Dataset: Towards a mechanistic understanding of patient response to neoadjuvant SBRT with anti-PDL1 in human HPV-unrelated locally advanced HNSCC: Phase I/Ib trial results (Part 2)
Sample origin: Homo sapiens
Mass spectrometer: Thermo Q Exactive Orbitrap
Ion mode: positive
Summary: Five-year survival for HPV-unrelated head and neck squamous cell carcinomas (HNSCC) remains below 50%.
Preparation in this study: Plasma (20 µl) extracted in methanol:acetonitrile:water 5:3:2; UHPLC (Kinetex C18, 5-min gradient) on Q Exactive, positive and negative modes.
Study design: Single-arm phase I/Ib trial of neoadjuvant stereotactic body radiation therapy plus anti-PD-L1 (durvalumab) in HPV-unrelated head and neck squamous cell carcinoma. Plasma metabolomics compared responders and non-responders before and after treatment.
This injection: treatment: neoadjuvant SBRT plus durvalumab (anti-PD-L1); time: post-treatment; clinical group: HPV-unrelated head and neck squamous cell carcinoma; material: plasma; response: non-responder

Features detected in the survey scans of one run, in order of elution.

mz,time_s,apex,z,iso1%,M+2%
489.958,70,1.1e5,-,-,-
373.015,70,9.5e4,-,-,-
338.016,70,6.6e4,-,-,-
242.034,70,5.5e4,-,-,-
716.022,70,5.1e4,-,-,-
163.075,70,4.5e4,-,-,-
166.004,70,3.9e4,-,-,-
509.990,70,3.5e4,-,-,-
291.951,70,3.3e4,-,-,-
352.046,70,3.1e4,-,-,-
151.075,70,2.9e4,-,-,-
117.959,70,3.5e5,-,-,-
138.480,70,6.4e4,-,-,-
99.014,70,4.7e4,-,-,-
484.979,70,4.2e4,-,-,-
353.045,70,2.8e4,-,-,-
162.149,71,8.6e4,-,-,-
101.011,71,5.7e4,-,-,-
445.969,71,4.2e4,-,-,-
142.086,71,3.5e4,-,-,-
128.071,71,3.4e4,-,-,-
364.038,71,3.2e4,-,-,-
69.070,71,3.0e4,-,-,-
185.128,71,2.8e4,-,-,-
143.959,71,2.5e5,-,-,-
379.990,71,8.9e4,-,-,-
87.055,71,6.7e4,-,-,-
132.035,71,6.4e4,-,-,-
142.123,71,5.3e4,-,-,-
132.048,71,3.5e4,-,-,-
69.994,71,3.3e4,-,-,-
238.952,71,3.2e4,-,-,-
97.040,71,3.2e4,-,-,-
155.070,71,2.8e4,-,-,-
181.122,71,2.7e4,-,-,-
323.885,71,3.4e4,-,-,-
185.116,71,2.8e4,-,-,-
369.024,72,1.6e5,-,-,-
143.997,72,8.7e4,-,-,-
403.967,72,5.5e4,-,-,-
172.152,72,3.7e4,-,-,-
372.994,72,3.4e4,-,-,-
127.087,72,3.2e4,-,-,-
127.039,72,3.2e4,-,-,-
99.080,72,3.2e4,-,-,-
137.096,72,2.8e4,-,-,-
354.041,72,3.0e5,-,-,-
352.046,72,4.8e4,-,-,-
389.989,72,4.1e4,-,-,-
92.071,72,4.1e4,-,-,-
139.087,72,3.5e4,-,-,-
194.096,72,3.3e4,-,-,-
237.945,72,3.0e4,-,-,-
326.937,72,2.9e4,-,-,-
508.992,72,2.9e4,-,-,-
236.947,72,2.8e4,-,-,-
124.039,73,2.7e4,-,-,-
224.076,73,5.3e4,-,-,-
241.216,73,2.8e4,-,-,-
132.531,74,2.4e5,-,-,-
102.055,74,2.4e5,-,-,-
112.520,74,1.5e5,-,-,-
135.926,74,3.7e4,-,-,-
252.071,74,3.5e4,-,-,-
490.958,74,3.4e4,-,-,-
144.043,74,3.4e4,-,-,-
98.060,74,6.0e4,-,-,-
128.019,74,4.6e4,-,-,-
172.018,74,3.9e4,-,-,-
292.010,74,3.2e4,-,-,-
192.967,74,2.9e4,-,-,-
114.971,74,2.5e4,-,-,-
117.980,74,3.7e4,-,-,-
250.941,74,3.5e4,-,-,-
99.013,75,4.6e4,-,-,-
155.070,75,3.1e4,-,-,-
158.972,75,5.8e4,-,-,-
379.043,75,2.9e4,-,-,-
157.122,75,2.7e4,-,-,-
86.084,75,2.7e4,-,-,-
108.517,76,3.2e5,-,-,-
70.029,77,5.7e4,-,-,-
126.055,77,2.9e4,-,-,-
113.518,77,2.6e4,-,-,-
223.096,77,2.4e4,-,-,-
139.112,77,2.2e4,-,-,-
159.102,77,2.1e4,-,-,-
75.055,77,2.3e5,-,-,-
140.082,77,4.5e4,-,-,-
509.990,77,2.7e4,-,-,-
156.077,77,2.2e4,-,-,-
153.127,77,2.1e4,-,-,-
345.129,78,1.9e5,-,-,-
98.071,78,8.5e4,-,-,-
100.087,78,4.6e4,-,-,-
389.989,78,2.4e4,-,-,-
198.978,78,2.4e4,-,-,-
101.011,78,4.6e4,-,-,-
139.963,78,2.5e4,-,-,-
81.520,78,4.0e4,-,-,-
328.102,79,7.6e4,-,-,-
373.160,79,1.3e5,-,-,-
393.001,79,8.7e4,-,-,-
103.087,79,6.6e4,-,-,-
154.936,79,5.7e4,-,-,-
111.092,79,5.1e4,-,-,-
128.118,79,4.8e4,-,-,-
70.492,79,4.1e4,-,-,-
346.133,79,3.0e4,-,-,-
390.987,79,2.9e4,-,-,-
659.834,79,2.7e4,-,-,-
195.088,79,2.6e4,-,-,-
110.009,79,2.6e4,-,-,-
85.028,79,2.5e4,-,-,-
75.935,79,2.3e4,-,-,-
118.978,80,5.6e4,-,-,-
229.011,80,3.0e4,-,-,-
91.050,80,2.6e4,-,-,-
153.936,80,4.6e4,-,-,-
237.020,81,3.4e4,-,-,-
386.990,81,3.1e4,-,-,-
114.971,81,3.0e4,-,-,-
120.965,81,2.8e4,-,-,-
290.887,81,2.8e4,-,-,-
208.039,81,2.6e4,-,-,-
171.138,81,2.1e4,-,-,-
148.018,81,1.4e5,-,-,-
163.965,81,1.0e5,-,-,-
148.977,81,8.7e4,-,-,-
110.522,81,7.6e4,-,-,-
119.081,81,7.5e4,-,-,-
351.019,81,6.6e4,-,-,-
127.075,81,6.0e4,-,-,-
115.954,81,5.3e4,-,-,-
173.117,81,2.5e4,-,-,-
97.514,81,7.6e4,-,-,-
99.014,81,6.8e4,-,-,-
352.046,81,3.7e4,-,-,-
179.093,81,3.3e4,-,-,-
88.023,81,3.1e4,-,-,-
137.096,81,3.0e4,-,-,-
520.956,81,2.8e4,-,-,-
115.039,81,2.4e4,-,-,-
118.967,82,1.5e5,-,-,-
109.515,82,1.4e5,-,-,-
445.969,82,3.1e4,-,-,-
133.097,82,2.9e4,-,-,-
157.974,82,2.7e4,-,-,-
127.075,82,4.2e4,-,-,-
112.520,82,1.3e5,-,-,-
126.103,82,1.1e5,-,-,-
359.007,82,5.6e4,-,-,-
99.014,82,5.6e4,-,-,-
155.993,82,4.4e4,-,-,-
508.992,82,3.0e4,-,-,-
163.971,82,2.6e4,-,-,-
198.978,82,2.4e4,-,-,-
190.979,83,1.4e5,-,-,-
136.062,83,4.3e4,-,-,-
77.999,83,3.4e4,-,-,-
193.034,83,3.2e4,-,-,-
86.084,83,2.9e4,-,-,-
123.117,83,2.1e4,-,-,-
117.066,83,4.6e4,-,-,-
241.216,83,2.6e4,-,-,-
113.107,83,2.3e4,-,-,-
179.093,84,4.0e4,-,-,-
153.998,84,3.0e4,-,-,-
151.075,84,2.6e4,-,-,-
149.953,84,7.8e4,-,-,-
194.975,84,4.7e4,-,-,-
167.977,84,4.4e4,-,-,-
155.070,84,3.2e4,-,-,-
167.963,84,3.1e4,-,-,-
353.045,84,3.0e4,-,-,-
168.123,84,2.8e4,-,-,-
101.096,84,2.0e4,-,-,-
151.941,85,1.2e5,-,-,-
227.200,85,2.5e4,-,-,-
99.055,85,7.5e4,-,-,-
101.011,85,5.3e4,-,-,-
368.995,85,2.8e4,-,-,-
85.028,85,2.8e4,-,-,-
153.127,85,2.6e4,-,-,-
131.974,85,1.9e5,-,-,-
357.007,85,7.5e4,-,-,-
237.945,85,2.5e4,-,-,-
130.966,86,1.1e5,-,-,-
88.503,86,6.5e4,-,-,-
151.950,86,4.2e4,-,-,-
157.994,86,4.2e4,-,-,-
128.071,86,3.4e4,-,-,-
153.948,86,3.1e4,-,-,-
114.965,86,2.3e4,-,-,-
192.976,86,6.6e4,-,-,-
109.022,86,6.6e4,-,-,-
190.993,86,5.5e4,-,-,-
195.138,86,3.0e4,-,-,-
132.035,87,7.5e4,-,-,-
148.097,87,7.1e4,-,-,-
131.930,87,6.4e4,-,-,-
194.096,87,5.3e4,-,-,-
370.999,87,4.4e4,-,-,-
185.115,87,3.1e4,-,-,-
290.887,87,3.1e4,-,-,-
307.889,87,2.9e4,-,-,-
326.936,87,2.7e4,-,-,-
195.088,87,2.6e4,-,-,-
173.117,87,2.5e4,-,-,-
214.988,87,3.7e4,-,-,-
252.943,87,3.6e4,-,-,-
301.141,87,3.3e4,-,-,-
146.081,87,2.9e4,-,-,-
114.971,87,2.5e4,-,-,-
120.024,87,2.5e5,-,-,-
159.969,87,2.3e5,-,-,-
162.998,87,8.2e4,-,-,-
159.113,87,3.7e4,-,-,-
193.989,87,3.1e4,-,-,-
293.884,87,2.5e4,-,-,-
112.520,88,1.2e5,-,-,-
353.010,88,3.8e4,-,-,-
185.128,88,3.0e4,-,-,-
169.997,88,2.8e4,-,-,-
144.043,88,2.6e4,-,-,-
117.102,88,6.6e4,-,-,-
119.014,88,3.1e4,-,-,-
187.981,88,2.3e4,-,-,-
116.972,88,3.2e5,-,-,-
104.107,88,3.1e5,-,-,-
86.096,88,2.7e5,-,-,-
161.969,88,2.7e5,-,-,-
117.970,88,2.5e5,-,-,-
130.086,88,2.1e5,-,-,-
125.107,88,1.6e5,-,-,-
144.138,88,8.8e4,-,-,-
99.014,88,7.9e4,-,-,-
174.953,88,7.7e4,-,-,-
145.134,88,7.2e4,-,-,-
127.075,88,5.2e4,-,-,-
127.123,88,4.6e4,-,-,-
120.102,88,4.3e4,-,-,-
141.102,88,4.3e4,-,-,-
193.999,88,3.1e4,-,-,-
166.004,88,2.8e4,-,-,-
133.975,89,1.6e5,-,-,-
149.940,89,7.7e4,-,-,-
155.993,89,5.3e4,-,-,-
138.986,89,4.9e4,-,-,-
101.011,89,4.1e4,-,-,-
339.011,89,3.6e4,-,-,-
69.070,89,3.4e4,-,-,-
220.051,89,3.2e4,-,-,-
69.994,89,3.0e4,-,-,-
332.916,89,2.8e4,-,-,-
75.935,89,2.6e4,-,-,-
156.102,89,2.4e4,-,-,-
174.012,89,3.2e4,-,-,-
192.065,90,2.9e4,-,-,-
185.153,90,2.7e4,-,-,-
235.169,90,2.9e4,-,-,-
111.968,91,4.6e4,-,-,-
118.065,91,3.8e4,-,-,-
96.044,91,3.7e4,-,-,-
136.925,91,3.5e4,-,-,-
143.107,91,3.3e4,-,-,-
145.960,91,3.2e4,-,-,-
187.981,91,3.0e4,-,-,-
391.986,91,2.7e4,-,-,-
145.954,91,1.1e5,-,-,-
209.092,91,9.3e4,-,-,-
149.060,91,7.2e4,-,-,-
351.020,91,5.3e4,-,-,-
160.133,91,4.0e4,-,-,-
139.087,91,3.3e4,-,-,-
131.049,91,2.9e4,-,-,-
223.096,91,2.7e4,-,-,-
94.065,91,2.7e4,-,-,-
209.153,91,2.5e4,-,-,-
182.029,91,1.6e5,-,-,-
162.149,91,6.5e4,-,-,-
210.024,91,6.3e4,-,-,-
103.054,91,4.8e4,-,-,-
158.118,91,4.4e4,-,-,-
92.071,91,3.7e4,-,-,-
353.045,91,3.5e4,-,-,-
126.091,91,3.4e4,-,-,-
76.076,91,3.3e4,-,-,-
211.136,91,3.2e4,-,-,-
112.076,91,3.2e4,-,-,-
269.009,91,2.8e4,-,-,-
305.919,91,2.7e4,-,-,-
115.039,91,2.5e4,-,-,-
311.895,91,2.4e4,-,-,-
183.138,91,2.3e4,-,-,-
102.508,92,3.3e4,-,-,-
97.065,92,2.6e4,-,-,-
252.071,93,1.5e5,-,-,-
369.351,93,3.4e4,-,-,-
140.082,93,2.9e4,-,-,-
117.965,93,2.7e4,-,-,-
224.076,93,2.0e5,-,-,-
119.957,93,5.5e4,-,-,-
143.930,93,5.5e4,-,-,-
101.096,93,3.2e4,-,-,-
174.112,94,2.5e4,-,-,-
85.028,94,2.3e4,-,-,-
235.169,94,2.1e4,-,-,-
157.097,94,2.1e4,-,-,-
130.123,95,3.1e4,-,-,-
69.070,95,2.9e4,-,-,-
285.909,95,2.2e4,-,-,-
152.939,95,1.5e5,-,-,-
155.993,95,4.2e4,-,-,-
137.079,95,2.9e4,-,-,-
311.895,95,2.2e4,-,-,-
187.931,95,2.8e4,-,-,-
115.095,95,2.2e4,-,-,-
81.520,96,3.9e4,-,-,-
159.084,96,3.6e4,-,-,-
157.974,96,2.9e4,-,-,-
229.055,96,2.8e4,-,-,-
126.055,96,2.5e4,-,-,-
134.928,96,9.4e4,-,-,-
139.075,96,8.4e4,-,-,-
199.999,96,7.0e4,-,-,-
352.045,96,3.4e4,-,-,-
162.112,96,3.1e4,-,-,-
171.138,96,2.9e4,-,-,-
217.082,96,2.7e4,-,-,-
223.096,96,2.5e4,-,-,-
198.978,96,2.5e4,-,-,-
120.965,96,2.3e4,-,-,-
99.092,96,2.1e4,-,-,-
181.122,96,3.0e4,-,-,-
125.060,96,2.7e4,-,-,-
306.917,96,2.4e4,-,-,-
110.060,96,2.4e4,-,-,-
155.070,97,3.5e4,-,-,-
124.097,97,3.4e4,-,-,-
236.074,97,9.6e4,-,-,-
252.943,97,3.4e4,-,-,-
237.020,97,3.3e4,-,-,-
241.216,97,2.8e4,-,-,-
76.076,97,2.7e4,-,-,-
195.962,97,2.7e4,-,-,-
140.082,97,2.4e4,-,-,-
159.102,97,2.2e4,-,-,-
170.117,97,2.1e4,-,-,-
99.014,97,4.8e4,-,-,-
201.972,97,4.2e4,-,-,-
99.080,97,3.5e4,-,-,-
179.093,97,3.1e4,-,-,-
358.996,97,3.0e4,-,-,-
195.088,98,3.2e4,-,-,-
98.096,98,2.9e4,-,-,-
325.881,98,2.8e4,-,-,-
151.075,98,2.2e4,-,-,-
101.011,99,5.2e4,-,-,-
352.017,99,3.0e4,-,-,-
97.065,100,3.0e4,-,-,-
208.039,100,2.6e4,-,-,-
172.985,100,2.5e4,-,-,-
69.993,100,2.2e4,-,-,-
291.950,100,4.0e4,-,-,-
237.945,100,3.4e4,-,-,-
193.034,100,3.0e4,-,-,-
139.050,101,2.6e4,-,-,-
176.972,101,1.0e5,-,-,-
139.963,101,3.8e4,-,-,-
493.964,101,3.4e4,-,-,-
369.351,101,3.1e4,-,-,-
642.106,101,2.8e4,-,-,-
204.967,101,2.5e4,-,-,-
368.995,101,2.4e4,-,-,-
125.071,101,9.9e4,-,-,-
155.974,101,6.4e4,-,-,-
290.977,101,5.4e4,-,-,-
102.509,101,3.1e4,-,-,-
695.017,101,2.9e4,-,-,-
186.956,102,2.2e5,-,-,-
247.166,102,1.3e5,-,-,-
129.102,102,9.5e4,-,-,-
94.065,102,3.8e4,-,-,-
132.048,102,3.7e4,-,-,-
112.520,102,1.7e5,-,-,-
144.102,102,3.9e4,-,-,-
220.118,103,2.3e5,-,-,-
182.081,103,9.8e4,-,-,-
125.964,103,6.4e4,-,-,-
232.027,103,3.0e5,-,-,-
192.138,103,2.4e5,-,-,-
217.107,103,2.2e5,-,-,-
100.513,103,1.9e5,-,-,-
100.967,103,1.8e5,-,-,-
132.957,103,1.8e5,-,-,-
151.096,103,1.8e5,-,-,-
242.982,103,1.7e5,-,-,-
140.951,103,1.6e5,-,-,-
169.977,103,1.4e5,-,-,-
